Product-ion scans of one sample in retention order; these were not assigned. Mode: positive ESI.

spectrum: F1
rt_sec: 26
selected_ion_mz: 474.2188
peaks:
> 257.114 <419>
> 163.063 <845>
> 145.048 <603>
> 134.111 <615>
> 133.106 <1166>
> 132.103 <10000>
> 127.038 <634>
> 115.039 <411>
> 86.097 <3201>

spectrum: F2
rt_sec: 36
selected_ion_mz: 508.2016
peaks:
> 435.058 <613>
> 366.090 <445>
> 365.104 <1604>
> 321.049 <479>
> 301.007 <504>
> 279.040 <1621>
> 262.082 <445>
> 261.027 <798>
> 257.900 <739>
> 244.965 <621>
> 221.009 <428>
> 218.948 <445>
> 211.995 <437>
> 206.101 <462>
> 203.059 <411>
> 181.983 <470>
> 174.978 <554>
> 173.045 <663>
> 170.994 <445>
> 167.088 <966>
> 166.087 <5786>
> 149.063 <495>
> 148.068 <428>
> 147.059 <462>
> 145.053 <697>
> 144.070 <420>
> 131.051 <672>
> 129.101 <445>
> 121.107 <437>
> 121.083 <1158>
> 120.081 <10000>
> 111.041 <554>
> 107.052 <479>
> 103.053 <562>
> 97.031 <512>
> 68.086 <453>

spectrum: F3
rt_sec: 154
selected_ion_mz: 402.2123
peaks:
> 402.215 <1570>
> 367.972 <407>
> 330.951 <468>
> 318.001 <461>
> 312.952 <438>
> 307.961 <468>
> 307.902 <498>
> 291.916 <407>
> 287.056 <513>
> 284.182 <785>
> 277.879 <453>
> 268.952 <468>
> 260.916 <490>
> 256.975 <513>
> 248.979 <438>
> 240.136 <430>
> 229.129 <589>
> 228.121 <1177>
> 203.109 <1313>
> 202.108 <10000>
> 185.963 <453>
> 164.993 <430>
> 162.077 <438>
> 145.050 <4746>
> 131.039 <430>
> 123.116 <1660>
> 115.967 <513>
> 102.090 <1011>
> 101.021 <732>
> 99.040 <400>
> 95.085 <551>
> 90.127 <423>
> 85.085 <581>
> 84.101 <423>
> 81.069 <536>
> 74.934 <430>

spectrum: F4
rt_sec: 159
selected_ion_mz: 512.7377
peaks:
> 501.209 <2844>
> 494.284 <963>
> 466.292 <1144>
> 460.737 <1604>
> 451.196 <990>
> 446.739 <879>
> 426.727 <1074>
> 426.217 <934>
> 425.212 <920>
> 418.915 <879>
> 380.698 <920>
> 378.169 <990>
> 369.866 <920>
> 357.971 <1004>
> 345.863 <906>
> 345.719 <892>
> 342.912 <906>
> 341.145 <1339>
> 312.171 <1450>
> 253.071 <865>
> 248.149 <977>
> 239.104 <3821>
> 235.147 <920>
> 234.139 <1074>
> 232.097 <920>
> 199.107 <892>
> 194.086 <879>
> 137.095 <963>
> 137.064 <934>
> 136.076 <10000>
> 133.062 <1465>
> 119.050 <1910>
> 110.024 <1004>
> 102.053 <948>
> 86.100 <1311>
> 84.050 <934>

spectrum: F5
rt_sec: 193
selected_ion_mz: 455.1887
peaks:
> 453.241 <784>
> 374.937 <703>
> 374.875 <679>
> 373.149 <808>
> 361.904 <679>
> 358.889 <820>
> 345.937 <656>
> 337.003 <831>
> 332.925 <761>
> 322.941 <761>
> 308.198 <773>
> 300.076 <714>
> 289.946 <867>
> 287.929 <890>
> 280.214 <703>
> 279.037 <726>
> 267.995 <656>
> 267.218 <761>
> 252.107 <714>
> 240.934 <726>
> 240.091 <1581>
> 239.088 <10000>
> 227.286 <773>
> 226.155 <703>
> 219.016 <855>
> 218.087 <714>
> 199.079 <644>
> 197.131 <668>
> 190.962 <644>
> 177.991 <726>
> 173.127 <1206>
> 172.099 <1066>
> 162.100 <960>
> 136.079 <901>
> 129.104 <2307>
> 110.076 <1030>

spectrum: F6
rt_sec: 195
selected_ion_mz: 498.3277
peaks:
> 402.472 <746>
> 382.433 <812>
> 381.334 <746>
> 371.415 <779>
> 367.922 <670>
> 366.878 <637>
> 353.202 <626>
> 338.889 <604>
> 335.928 <812>
> 287.179 <2590>
> 286.176 <10000>
> 282.895 <681>
> 257.011 <714>
> 217.079 <856>
> 215.903 <746>
> 213.160 <1218>
> 212.152 <626>
> 211.143 <5454>
> 205.143 <637>
> 199.104 <845>
> 197.134 <670>
> 190.125 <670>
> 189.151 <626>
> 189.124 <2612>
> 186.165 <659>
> 185.165 <3052>
> 184.152 <1295>
> 183.150 <8760>
> 177.101 <681>
> 171.095 <801>
> 169.135 <593>
> 133.984 <735>
> 129.106 <834>
> 128.001 <637>
> 126.052 <757>
> 117.079 <757>

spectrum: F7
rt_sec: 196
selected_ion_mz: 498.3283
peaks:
> 486.316 <834>
> 441.712 <966>
> 427.190 <922>
> 407.051 <805>
> 405.472 <1171>
> 382.896 <922>
> 376.667 <981>
> 375.018 <1127>
> 370.807 <805>
> 365.102 <849>
> 358.444 <878>
> 350.008 <1083>
> 331.950 <1025>
> 316.928 <893>
> 287.939 <995>
> 287.178 <2181>
> 286.177 <10000>
> 278.961 <1010>
> 276.896 <849>
> 269.161 <1376>
> 221.039 <849>
> 213.157 <2737>
> 212.149 <937>
> 211.145 <5342>
> 197.958 <908>
> 195.124 <922>
> 189.122 <2781>
> 185.163 <3865>
> 184.148 <1683>
> 183.150 <9033>
> 176.995 <893>
> 173.129 <995>
> 129.110 <834>
> 114.083 <1010>
> 110.084 <805>
> 106.075 <1010>

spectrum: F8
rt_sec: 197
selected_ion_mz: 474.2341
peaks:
> 474.232 <1979>
> 439.767 <1078>
> 390.927 <1131>
> 352.195 <1096>
> 333.953 <1326>
> 314.953 <1096>
> 314.886 <901>
> 294.991 <1042>
> 287.977 <919>
> 286.124 <936>
> 274.866 <936>
> 273.990 <1078>
> 271.171 <1201>
> 261.119 <1572>
> 260.993 <954>
> 260.115 <10000>
> 244.987 <936>
> 241.095 <972>
> 240.925 <883>
> 233.124 <1078>
> 218.026 <1042>
> 216.117 <954>
> 203.057 <3340>
> 202.091 <1113>
> 194.991 <1272>
> 156.101 <901>
> 156.077 <1307>
> 151.080 <1025>
> 144.066 <865>
> 136.079 <1007>
> 131.108 <1078>
> 129.121 <848>
> 124.120 <1326>
> 123.123 <1360>
> 111.102 <972>
> 99.043 <1007>

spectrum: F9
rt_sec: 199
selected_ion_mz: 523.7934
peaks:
> 519.261 <2332>
> 517.285 <2168>
> 477.217 <2052>
> 476.211 <4104>
> 449.221 <4597>
> 448.219 <10000>
> 379.166 <5781>
> 373.700 <2874>
> 373.198 <4089>
> 349.154 <2479>
> 335.187 <2217>
> 334.184 <6240>
> 316.180 <2168>
> 315.681 <3284>
> 280.100 <2102>
> 273.136 <2971>
> 265.125 <3809>
> 259.148 <2135>
> 253.110 <2825>
> 252.105 <7617>
> 224.108 <3743>
> 219.122 <2380>
> 211.137 <2069>
> 207.086 <2595>
> 205.117 <6963>
> 185.125 <3103>
> 183.147 <3350>
> 169.131 <3975>
> 159.110 <6255>
> 158.133 <2413>
> 157.130 <7798>
> 156.074 <2233>
> 118.085 <2791>
> 114.090 <2217>
> 110.069 <8228>
> 86.095 <2922>

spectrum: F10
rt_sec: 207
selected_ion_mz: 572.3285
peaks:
> 561.310 <1064>
> 558.368 <1064>
> 519.275 <2142>
> 501.204 <1023>
> 466.155 <996>
> 456.278 <1187>
> 450.315 <1146>
> 448.227 <1365>
> 414.246 <1050>
> 408.259 <982>
> 379.234 <1418>
> 379.171 <3684>
> 365.707 <996>
> 365.203 <1787>
> 351.183 <1214>
> 334.187 <1378>
> 325.277 <982>
> 313.139 <1569>
> 312.123 <996>
> 308.191 <1241>
> 294.188 <955>
> 282.189 <2032>
> 252.112 <3206>
> 243.084 <969>
> 225.115 <1064>
> 224.117 <2415>
> 221.094 <1829>
> 211.146 <5073>
> 206.121 <996>
> 183.149 <10000>
> 169.098 <1732>
> 137.080 <1296>
> 136.077 <3943>
> 132.104 <1624>
> 110.071 <4434>
> 65.881 <996>

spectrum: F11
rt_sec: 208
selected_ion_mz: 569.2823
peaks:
> 527.268 <1263>
> 519.263 <1921>
> 502.204 <1619>
> 501.206 <1317>
> 483.485 <1353>
> 458.219 <1228>
> 448.236 <1406>
> 380.233 <1406>
> 365.200 <1423>
> 352.189 <1548>
> 334.199 <1531>
> 329.164 <1406>
> 312.130 <1708>
> 291.133 <1317>
> 288.213 <1406>
> 252.111 <3203>
> 227.097 <1299>
> 224.117 <1743>
> 212.166 <1192>
> 211.144 <1832>
> 205.117 <1886>
> 197.120 <1263>
> 189.123 <4199>
> 187.109 <1210>
> 184.149 <1761>
> 183.151 <5142>
> 179.152 <1192>
> 169.128 <1228>
> 147.037 <1477>
> 143.115 <2064>
> 136.076 <10000>
> 132.103 <2830>
> 112.088 <1192>
> 110.072 <3826>
> 102.058 <1210>
> 86.095 <2189>

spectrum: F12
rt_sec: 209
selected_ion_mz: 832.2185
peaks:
> 826.759 <1254>
> 826.107 <2507>
> 825.782 <1892>
> 794.431 <1809>
> 794.089 <3345>
> 793.760 <6440>
> 793.427 <4414>
> 784.434 <2166>
> 784.092 <2133>
> 744.735 <1685>
> 721.730 <1328>
> 673.300 <1228>
> 653.777 <1875>
> 625.267 <1170>
> 588.344 <1842>
> 488.739 <1295>
> 435.166 <1295>
> 421.202 <1320>
> 401.755 <1179>
> 340.190 <1179>
> 323.204 <1287>
> 303.112 <2798>
> 264.102 <3892>
> 246.091 <1602>
> 227.105 <1394>
> 211.145 <2930>
> 184.156 <1245>
> 183.151 <5039>
> 172.072 <1287>
> 157.110 <2174>
> 136.076 <1204>
> 133.062 <10000>
> 112.089 <1370>
> 104.054 <3792>
> 102.054 <1254>
> 84.043 <1619>

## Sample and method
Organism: Homo sapiens
Mass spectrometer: maXis
Sample: material: breast milk; method: RPLC positive mode, maXis impact HD
Study: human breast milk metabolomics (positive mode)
